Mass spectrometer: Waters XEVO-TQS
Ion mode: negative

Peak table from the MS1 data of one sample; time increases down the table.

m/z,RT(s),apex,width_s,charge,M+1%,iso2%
174.810,175,1.0e6,31,-,-,-
164.441,175,1.0e6,16,-,-,-
377.002,175,7.5e5,20,-,-,-
171.930,177,1.2e6,18,-,-,-
283.363,177,1.0e6,35,-,-,-
282.915,177,8.7e5,16,-,-,-
256.161,177,8.1e5,24,-,-,-
259.617,177,7.9e5,24,-,-,-
232.991,177,7.5e5,16,-,-,-
95.060,177,6.4e5,12,-,-,-
171.546,179,1.3e6,8,-,-,-
135.127,179,9.1e5,16,-,-,-
148.760,179,8.8e5,18,-,-,-
201.820,181,9.0e5,45,-,-,-
170.266,181,8.9e5,29,-,-,-
146.264,181,8.4e5,16,-,-,-
168.281,181,6.5e5,18,-,-,-
201.500,184,1.2e6,24,-,-,-
79.186,184,9.9e5,22,-,-,-
137.047,184,9.1e5,16,-,-,-
232.735,184,7.5e5,12,-,-,-
147.096,184,6.7e5,12,-,-,-
177.050,186,8.6e5,31,-,-,-
376.938,186,8.1e5,24,-,-,-
208.541,186,7.3e5,8,-,-,-
218.077,186,6.7e5,20,-,-,-
147.032,188,1.4e6,14,-,-,-
174.618,188,1.4e6,14,-,-,-
165.017,188,1.3e6,45,-,-,-
168.217,188,1.3e6,31,-,-,-
136.663,188,1.2e6,12,-,-,-
220.766,188,1.1e6,16,-,-,-
94.932,188,8.6e5,33,-,-,-
212.765,188,6.7e5,29,-,-,-
172.698,188,6.6e5,12,-,-,-
219.166,188,6.4e5,8,-,-,-
212.893,190,1.1e6,16,-,-,-
59.985,190,1.0e6,37,-,-,-
171.418,190,1.0e6,31,-,-,-
94.484,190,1.0e6,12,-,-,-
